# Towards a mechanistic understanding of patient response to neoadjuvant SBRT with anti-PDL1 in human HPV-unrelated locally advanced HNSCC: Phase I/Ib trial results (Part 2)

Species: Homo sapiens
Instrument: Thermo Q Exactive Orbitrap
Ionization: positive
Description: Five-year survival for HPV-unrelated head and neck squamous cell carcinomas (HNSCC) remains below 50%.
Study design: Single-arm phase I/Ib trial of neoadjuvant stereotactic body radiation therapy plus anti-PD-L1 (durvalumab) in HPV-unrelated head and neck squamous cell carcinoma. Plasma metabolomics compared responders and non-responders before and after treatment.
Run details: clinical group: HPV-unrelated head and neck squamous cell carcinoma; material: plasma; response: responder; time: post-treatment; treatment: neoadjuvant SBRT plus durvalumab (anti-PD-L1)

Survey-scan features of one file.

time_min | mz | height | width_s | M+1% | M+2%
4.09 | 254.067 | 5.4e4 | 4 | - | -
4.10 | 217.954 | 1.2e5 | 13 | - | -
4.10 | 297.861 | 8.8e4 | 14 | - | -
4.10 | 241.998 | 8.0e4 | 12 | - | -
4.10 | 172.996 | 7.7e4 | 5 | - | -
4.10 | 112.987 | 5.3e4 | 4 | - | -
4.10 | 187.981 | 3.8e4 | 4 | - | -
4.10 | 138.991 | 1.6e5 | 6 | - | -
4.10 | 347.012 | 8.2e4 | 12 | - | -
4.10 | 336.909 | 5.8e4 | 2 | - | -
4.10 | 172.990 | 5.8e4 | 4 | - | -
4.10 | 252.936 | 5.2e4 | 4 | - | -
4.10 | 308.887 | 5.0e4 | 10 | - | -
4.10 | 284.833 | 4.6e4 | 2 | - | -
4.10 | 183.029 | 4.4e4 | 3 | - | -
4.10 | 191.962 | 4.1e4 | 5 | - | -
4.10 | 303.900 | 3.6e4 | 2 | - | -
4.11 | 161.003 | 1.8e5 | 16 | - | -
4.11 | 236.938 | 1.2e5 | 11 | - | -
4.11 | 120.026 | 1.0e5 | 12 | - | -
4.11 | 240.039 | 6.3e4 | 1 | - | -
4.11 | 114.518 | 4.8e4 | 3 | - | -
4.11 | 236.957 | 4.5e4 | 2 | - | -
4.11 | 162.002 | 1.7e5 | 17 | - | -
4.11 | 159.962 | 7.0e4 | 18 | - | -
4.11 | 331.007 | 5.3e4 | 2 | - | -
4.13 | 164.001 | 7.0e4 | 14 | - | -
4.13 | 98.984 | 1.3e5 | 34 | - | -
4.13 | 230.982 | 8.6e4 | 12 | - | -
4.13 | 203.994 | 6.6e4 | 16 | - | -
4.13 | 293.854 | 6.3e4 | 7 | - | -
4.13 | 280.932 | 5.8e4 | 11 | - | -
4.13 | 329.006 | 5.1e4 | 4 | - | -
4.13 | 631.803 | 4.7e4 | 33 | - | -
4.13 | 536.165 | 4.5e4 | 3 | - | -
4.13 | 217.003 | 4.5e4 | 2 | - | -
4.14 | 164.995 | 1.3e5 | 11 | - | -
4.14 | 192.990 | 1.2e5 | 11 | - | -
4.14 | 306.891 | 1.1e5 | 20 | - | -
4.14 | 104.507 | 4.8e4 | 6 | - | -
4.14 | 313.853 | 4.5e4 | 6 | - | -
4.14 | 146.989 | 3.9e4 | 2 | - | -
4.15 | 183.985 | 1.2e5 | 5 | - | -
4.15 | 191.997 | 1.0e5 | 7 | - | -
4.15 | 187.960 | 7.0e4 | 16 | - | -
4.15 | 84.057 | 2.6e5 | 3 | - | -
4.15 | 185.115 | 1.9e5 | 15 | - | -
4.15 | 205.045 | 1.4e5 | 13 | - | -
4.15 | 217.998 | 1.2e5 | 13 | - | -
4.15 | 149.966 | 9.8e4 | 9 | - | -
4.15 | 332.977 | 6.4e4 | 25 | - | -
4.15 | 115.095 | 6.3e4 | 29 | - | -
4.15 | 141.951 | 6.2e4 | 7 | - | -
4.15 | 180.964 | 5.5e4 | 11 | - | -
4.15 | 208.029 | 4.4e4 | 5 | - | -
4.15 | 228.013 | 3.9e4 | 3 | - | -
4.16 | 277.965 | 6.7e4 | 10 | - | -
4.16 | 209.003 | 5.7e4 | 7 | - | -
4.16 | 245.034 | 5.5e4 | 9 | - | -
4.16 | 332.917 | 5.3e4 | 4 | - | -
4.16 | 303.058 | 4.5e4 | 3 | - | -
4.16 | 331.007 | 4.3e4 | 5 | - | -
4.16 | 214.003 | 1.6e5 | 19 | - | -
4.16 | 191.993 | 1.2e5 | 14 | - | -
4.16 | 303.883 | 1.1e5 | 15 | - | -
4.16 | 156.981 | 8.0e4 | 14 | - | -
4.16 | 237.955 | 6.3e4 | 26 | - | -
4.16 | 173.078 | 4.0e4 | 4 | - | -
4.17 | 189.997 | 1.5e5 | 17 | - | -
4.17 | 163.998 | 1.3e5 | 14 | - | -
4.17 | 191.956 | 9.5e4 | 15 | - | -
4.17 | 112.988 | 5.7e4 | 7 | - | -
4.17 | 117.935 | 5.7e4 | 10 | - | -
4.17 | 324.882 | 4.5e4 | 15 | - | -
4.17 | 315.929 | 4.1e4 | 5 | - | -
4.17 | 124.978 | 3.8e4 | 24 | - | -
4.17 | 189.959 | 3.1e5 | 16 | - | -
4.17 | 117.028 | 1.2e5 | 5 | - | -
4.17 | 243.986 | 6.9e4 | 17 | - | -
4.17 | 136.022 | 4.2e4 | 8 | - | -
4.17 | 184.026 | 3.7e4 | 7 | - | -
4.18 | 322.949 | 4.8e4 | 18 | - | -
4.18 | 135.084 | 4.4e4 | 3 | - | -
4.18 | 311.856 | 5.5e4 | 4 | - | -
4.18 | 142.123 | 5.1e4 | 17 | - | -
4.20 | 84.057 | 2.0e5 | 4 | - | -
4.20 | 172.996 | 8.8e4 | 11 | - | -
4.20 | 186.131 | 3.9e4 | 5 | - | -
4.21 | 536.165 | 3.9e4 | 5 | - | -
4.21 | 305.018 | 3.8e4 | 4 | - | -
4.21 | 210.009 | 3.0e4 | 3 | - | -
4.21 | 181.996 | 3.8e4 | 3 | - | -
4.22 | 270.899 | 3.1e4 | 7 | - | -
4.22 | 193.006 | 3.7e4 | 2 | - | -
4.22 | 159.006 | 3.3e4 | 4 | - | -
4.23 | 202.974 | 4.1e4 | 3 | - | -
4.23 | 308.887 | 3.0e4 | 2 | - | -
4.24 | 119.025 | 3.9e4 | 2 | - | -
4.25 | 101.011 | 4.3e4 | 25 | - | -
4.25 | 133.101 | 4.1e4 | 1 | - | -
4.25 | 135.082 | 2.9e4 | 2 | - | -
4.27 | 136.022 | 3.2e4 | 21 | - | -
4.28 | 228.232 | 3.8e4 | 9 | - | -
4.28 | 331.007 | 3.1e4 | 2 | - | -
4.28 | 129.054 | 2.9e4 | 6 | - | -
4.28 | 144.066 | 2.9e4 | 4 | - | -
4.30 | 122.547 | 1.3e5 | 3 | - | -
4.30 | 212.003 | 3.3e4 | 17 | - | -
4.30 | 209.946 | 3.1e4 | 3 | - | -
4.30 | 116.107 | 2.8e4 | 3 | - | -
4.30 | 132.035 | 1.0e5 | 1 | - | -
4.30 | 99.080 | 2.8e4 | 4 | - | -
4.31 | 199.169 | 2.6e4 | 2 | - | -
4.32 | 207.985 | 4.0e4 | 4 | - | -
4.32 | 96.044 | 2.7e4 | 4 | - | -
4.33 | 113.107 | 2.7e4 | 2 | - | -
4.34 | 90.008 | 5.1e4 | 4 | - | -
4.34 | 536.165 | 2.4e4 | 2 | - | -
4.35 | 127.087 | 2.5e4 | 4 | - | -
4.35 | 129.951 | 2.4e4 | 2 | - | -
4.36 | 344.014 | 2.8e4 | 8 | - | -
4.36 | 97.040 | 2.4e4 | 3 | - | -
4.37 | 101.012 | 5.4e4 | 27 | - | -
4.37 | 94.065 | 3.2e4 | 8 | - | -
4.37 | 305.017 | 3.0e4 | 4 | - | -
4.37 | 148.933 | 2.7e4 | 8 | - | -
4.37 | 166.981 | 2.2e4 | 2 | - | -
4.38 | 217.959 | 2.8e4 | 4 | - | -
4.38 | 227.200 | 2.3e4 | 4 | - | -
4.39 | 70.013 | 3.4e4 | 3 | - | -
4.39 | 83.085 | 2.4e4 | 4 | - | -
4.39 | 88.004 | 2.2e4 | 2 | - | -
4.41 | 112.520 | 1.5e5 | 3 | - | -
4.41 | 107.019 | 2.9e4 | 5 | - | -
4.41 | 129.054 | 2.5e4 | 3 | - | -
4.41 | 232.154 | 2.2e4 | 2 | - | -
4.43 | 99.092 | 2.9e4 | 10 | - | -
4.43 | 250.941 | 2.8e4 | 2 | - | -
4.43 | 332.917 | 2.6e4 | 5 | - | -
4.44 | 69.994 | 3.2e4 | 9 | - | -
4.44 | 110.522 | 2.8e5 | 5 | - | -
4.44 | 94.545 | 2.6e4 | 6 | - | -
4.45 | 137.096 | 2.7e4 | 8 | - | -
4.45 | 88.023 | 2.3e4 | 3 | - | -
4.45 | 103.095 | 2.5e4 | 5 | - | -
4.45 | 159.988 | 2.4e4 | 6 | - | -
4.46 | 152.036 | 2.2e4 | 4 | - | -
4.47 | 190.050 | 2.9e4 | 4 | - | -
4.47 | 126.055 | 2.4e4 | 3 | - | -
4.47 | 135.080 | 3.2e4 | 16 | - | -
4.47 | 124.039 | 2.9e4 | 5 | - | -
4.47 | 152.071 | 2.4e4 | 6 | - | -
4.47 | 88.084 | 2.1e4 | 3 | - | -
4.48 | 118.527 | 3.2e4 | 23 | - | -
4.48 | 97.040 | 2.5e4 | 7 | - | -
4.48 | 173.984 | 2.3e4 | 2 | - | -
4.48 | 113.107 | 3.4e4 | 6 | - | -
4.48 | 135.102 | 3.2e4 | 21 | - | -
4.48 | 142.097 | 2.7e4 | 6 | - | -
4.48 | 142.086 | 2.6e4 | 7 | - | -
4.49 | 102.508 | 3.3e4 | 15 | - | -
4.49 | 217.959 | 3.1e4 | 21 | - | -
4.49 | 116.082 | 2.9e4 | 15 | - | -
4.49 | 136.925 | 2.9e4 | 3 | - | -
4.49 | 292.887 | 2.6e4 | 3 | - | -
4.49 | 158.081 | 2.6e4 | 5 | - | -
4.49 | 367.991 | 2.4e4 | 2 | - | -
4.49 | 115.039 | 2.2e4 | 3 | - | -
4.49 | 194.117 | 2.1e4 | 2 | - | -
4.50 | 159.006 | 3.4e4 | 14 | - | -
4.50 | 323.884 | 3.0e4 | 8 | - | -
4.50 | 129.055 | 2.9e4 | 4 | - | -
4.50 | 127.112 | 2.2e4 | 8 | - | -
4.51 | 88.004 | 3.0e4 | 4 | - | -
4.53 | 86.084 | 3.7e4 | 34 | - | -
4.53 | 285.909 | 2.4e4 | 6 | - | -
4.53 | 111.044 | 2.3e4 | 6 | - | -
4.53 | 185.154 | 2.1e4 | 5 | - | -
4.54 | 252.943 | 2.3e4 | 4 | - | -
4.54 | 126.055 | 2.0e4 | 2 | - | -
4.55 | 325.220 | 2.4e4 | 6 | - | -
4.55 | 153.033 | 2.4e4 | 3 | - | -
4.56 | 323.885 | 2.8e4 | 5 | - | -
4.57 | 68.993 | 2.3e4 | 3 | - | -
4.57 | 127.087 | 2.3e4 | 7 | - | -
4.58 | 212.003 | 2.1e4 | 8 | - | -
4.58 | 157.994 | 4.0e4 | 3 | - | -
4.58 | 128.971 | 2.9e4 | 11 | - | -
4.58 | 139.039 | 2.2e4 | 6 | - | -
4.59 | 241.216 | 2.4e4 | 3 | - | -
4.59 | 112.076 | 2.4e4 | 4 | - | -
4.60 | 183.985 | 2.8e4 | 3 | - | -
4.60 | 113.107 | 2.6e4 | 8 | - | -
4.60 | 144.102 | 2.2e4 | 6 | - | -
4.60 | 187.931 | 2.0e4 | 2 | - | -
4.60 | 129.054 | 2.4e4 | 4 | - | -
4.60 | 344.014 | 2.2e4 | 3 | - | -
4.61 | 152.071 | 2.8e4 | 10 | - | -
4.61 | 326.936 | 2.7e4 | 6 | - | -
4.61 | 170.985 | 2.7e4 | 4 | - | -
4.61 | 111.080 | 2.2e4 | 5 | - | -
4.61 | 109.022 | 9.3e4 | 15 | - | -
4.61 | 136.925 | 2.8e4 | 9 | - | -
4.61 | 232.154 | 2.5e4 | 3 | - | -
4.62 | 170.949 | 3.0e4 | 6 | - | -
4.62 | 289.889 | 2.6e4 | 3 | - | -
4.65 | 107.019 | 3.4e4 | 19 | - | -
4.66 | 99.014 | 1.2e5 | 5 | - | -
4.66 | 129.054 | 2.9e4 | 10 | - | -
4.66 | 83.085 | 2.8e4 | 12 | - | -
4.66 | 241.216 | 2.6e4 | 6 | - | -
4.66 | 101.096 | 2.2e4 | 5 | - | -
4.66 | 165.091 | 1.9e4 | 4 | - | -
4.66 | 126.055 | 2.5e4 | 3 | - | -
4.66 | 75.935 | 2.5e4 | 6 | - | -
4.66 | 308.899 | 2.4e4 | 3 | - | -
4.67 | 135.080 | 2.4e4 | 14 | - | -
4.68 | 125.964 | 5.7e4 | 15 | - | -
4.68 | 221.994 | 2.5e4 | 4 | - | -
4.68 | 325.220 | 2.3e4 | 3 | - | -
4.68 | 330.916 | 2.3e4 | 2 | - | -
4.68 | 197.154 | 2.1e4 | 5 | - | -
4.68 | 351.012 | 2.6e4 | 3 | - | -
4.68 | 163.940 | 2.5e4 | 14 | - | -
4.68 | 195.138 | 2.2e4 | 3 | - | -
4.68 | 83.536 | 2.2e4 | 5 | - | -
4.71 | 173.117 | 2.5e4 | 20 | - | -
4.72 | 135.117 | 2.6e4 | 21 | - | -
4.72 | 160.986 | 2.2e4 | 3 | - | -
4.72 | 149.988 | 2.9e4 | 2 | - | -
4.72 | 250.941 | 2.8e4 | 3 | - | -
4.72 | 159.006 | 2.8e4 | 10 | - | -
4.72 | 139.087 | 2.6e4 | 3 | - | -
4.72 | 185.154 | 2.6e4 | 3 | - | -
4.72 | 326.937 | 2.4e4 | 5 | - | -
4.72 | 84.960 | 2.3e4 | 17 | - | -
4.72 | 183.985 | 2.1e4 | 2 | - | -
4.73 | 129.018 | 3.2e4 | 17 | - | -
4.73 | 212.003 | 2.3e4 | 4 | - | -
4.74 | 153.938 | 3.1e4 | 3 | - | -
4.74 | 132.035 | 3.0e4 | 7 | - | -
4.74 | 181.122 | 2.9e4 | 24 | - | -
4.74 | 115.039 | 2.8e4 | 11 | - | -
4.74 | 232.154 | 2.7e4 | 15 | - | -
4.74 | 94.065 | 2.6e4 | 13 | - | -
4.74 | 116.082 | 2.3e4 | 8 | - | -
4.74 | 344.014 | 2.3e4 | 6 | - | -
4.74 | 75.935 | 2.3e4 | 2 | - | -
4.74 | 182.948 | 2.2e4 | 2 | - | -
4.74 | 289.889 | 2.1e4 | 9 | - | -
4.74 | 137.133 | 2.1e4 | 5 | - | -
4.75 | 112.076 | 2.3e4 | 8 | - | -
4.75 | 153.033 | 2.1e4 | 5 | - | -
4.75 | 99.014 | 1.1e5 | 6 | - | -
4.75 | 139.039 | 2.4e4 | 3 | - | -
4.75 | 201.991 | 2.3e4 | 4 | - | -
4.76 | 110.522 | 1.1e5 | 11 | - | -
4.76 | 144.961 | 2.5e4 | 3 | - | -
4.77 | 198.017 | 2.5e4 | 3 | - | -
4.77 | 371.020 | 2.5e4 | 4 | - | -
4.77 | 136.925 | 2.8e4 | 12 | - | -
4.78 | 321.885 | 2.9e4 | 8 | - | -
4.78 | 323.885 | 2.8e4 | 7 | - | -
4.78 | 125.961 | 2.7e4 | 11 | - | -
4.78 | 294.862 | 2.5e4 | 3 | - | -
4.78 | 330.915 | 2.1e4 | 5 | - | -
4.79 | 145.960 | 2.7e4 | 19 | - | -
4.79 | 113.107 | 2.4e4 | 4 | - | -
4.80 | 124.097 | 2.5e4 | 6 | - | -
4.80 | 182.948 | 2.5e4 | 4 | - | -
4.81 | 200.991 | 2.3e4 | 2 | - | -
4.82 | 99.014 | 1.0e5 | 7 | - | -
4.82 | 190.050 | 2.0e4 | 2 | - | -
4.82 | 111.044 | 2.7e4 | 4 | - | -
4.82 | 285.909 | 1.9e4 | 3 | - | -
4.83 | 126.055 | 3.1e4 | 16 | - | -
4.83 | 98.096 | 2.5e4 | 5 | - | -
4.83 | 163.998 | 2.4e4 | 6 | - | -
4.83 | 99.092 | 2.4e4 | 4 | - | -
4.83 | 209.154 | 2.3e4 | 23 | - | -
4.83 | 213.185 | 2.3e4 | 6 | - | -
4.86 | 129.054 | 3.0e4 | 5 | - | -
4.86 | 128.971 | 2.4e4 | 11 | - | -
4.86 | 163.940 | 2.0e4 | 5 | - | -
4.87 | 243.986 | 2.4e4 | 12 | - | -
4.87 | 121.971 | 2.7e4 | 5 | - | -
4.87 | 217.954 | 2.7e4 | 7 | - | -
4.87 | 148.933 | 2.6e4 | 7 | - | -
4.87 | 294.862 | 2.5e4 | 3 | - | -
4.87 | 190.050 | 2.4e4 | 7 | - | -
4.87 | 183.138 | 2.2e4 | 4 | - | -
4.87 | 198.017 | 2.0e4 | 2 | - | -
4.87 | 371.020 | 2.0e4 | 3 | - | -
4.88 | 118.527 | 2.4e4 | 2 | - | -
4.88 | 160.986 | 2.4e4 | 6 | - | -
4.88 | 292.887 | 2.1e4 | 3 | - | -
4.89 | 139.039 | 2.3e4 | 6 | - | -
4.89 | 132.035 | 4.0e4 | 4 | - | -
4.89 | 120.965 | 2.1e4 | 2 | - | -
4.90 | 351.012 | 2.2e4 | 4 | - | -
4.91 | 209.028 | 2.2e4 | 5 | - | -
4.91 | 208.029 | 2.0e4 | 4 | - | -
4.92 | 129.091 | 2.3e4 | 11 | - | -
4.93 | 129.054 | 2.7e4 | 5 | - | -
4.93 | 118.527 | 2.2e4 | 3 | - | -
4.93 | 136.925 | 2.2e4 | 2 | - | -
4.93 | 124.978 | 2.1e4 | 3 | - | -
4.94 | 201.991 | 2.6e4 | 8 | - | -
4.95 | 200.991 | 2.4e4 | 8 | - | -
4.96 | 88.004 | 2.5e4 | 3 | - | -
4.97 | 180.951 | 2.2e4 | 2 | - | -
4.97 | 188.998 | 1.9e4 | 2 | - | -
4.97 | 111.044 | 2.5e4 | 3 | - | -
4.97 | 236.957 | 2.3e4 | 5 | - | -
